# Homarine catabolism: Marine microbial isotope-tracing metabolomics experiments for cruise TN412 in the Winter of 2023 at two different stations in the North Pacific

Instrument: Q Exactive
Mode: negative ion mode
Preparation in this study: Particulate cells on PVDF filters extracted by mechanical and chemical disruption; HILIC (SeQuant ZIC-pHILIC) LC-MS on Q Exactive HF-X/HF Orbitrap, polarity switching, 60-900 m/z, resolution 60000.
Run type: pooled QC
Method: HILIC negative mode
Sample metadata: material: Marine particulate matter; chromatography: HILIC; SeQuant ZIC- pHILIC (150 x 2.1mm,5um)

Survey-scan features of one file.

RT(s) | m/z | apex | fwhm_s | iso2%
1358 | 138.066 | 3.4e5 | 48 | -
1358 | 177.078 | 2.6e5 | 58 | -
1358 | 108.056 | 2.0e5 | 56 | -
1358 | 134.071 | 1.6e5 | 33 | -
1358 | 112.039 | 1.2e5 | 34 | -
1358 | 84.044 | 8.5e4 | 17 | -
1358 | 122.071 | 7.3e4 | 47 | -
1358 | 226.073 | 6.5e4 | 28 | -
1358 | 164.057 | 6.2e4 | 17 | -
1358 | 139.014 | 5.7e4 | 29 | -
1358 | 137.071 | 5.6e4 | 35 | -
1358 | 230.068 | 5.5e4 | 65 | -
1358 | 253.085 | 4.5e4 | 8 | -
1358 | 234.100 | 4.4e4 | 4 | -
1359 | 172.062 | 2.2e5 | 51 | -
1359 | 202.073 | 2.2e5 | 56 | -
1359 | 190.073 | 1.9e5 | 38 | -
1359 | 151.062 | 1.3e5 | 33 | -
1359 | 162.078 | 9.3e4 | 60 | -
1359 | 225.089 | 8.4e4 | 23 | -
1359 | 139.062 | 7.1e4 | 13 | -
1359 | 135.038 | 6.4e4 | 59 | -
1359 | 178.073 | 6.4e4 | 30 | -
1359 | 181.073 | 6.3e4 | 23 | -
1359 | 229.084 | 6.2e4 | 35 | -
1359 | 211.074 | 6.1e4 | 61 | -
1359 | 144.019 | 6.0e4 | 46 | -
1359 | 248.922 | 5.8e4 | 32 | -
1359 | 182.047 | 4.6e4 | 20 | -
1359 | 119.035 | 8.3e4 | 24 | -
1360 | 203.929 | 6.4e4 | 23 | -
1360 | 253.903 | 5.9e4 | 8 | -
1361 | 89.013 | 2.7e5 | 60 | -
1361 | 216.089 | 1.6e5 | 59 | -
1361 | 185.083 | 1.1e5 | 16 | -
1361 | 142.040 | 1.1e5 | 60 | -
1361 | 61.027 | 7.2e4 | 36 | -
1361 | 155.036 | 7.1e4 | 20 | -
1361 | 131.043 | 6.2e4 | 23 | -
1361 | 199.073 | 5.7e4 | 20 | -
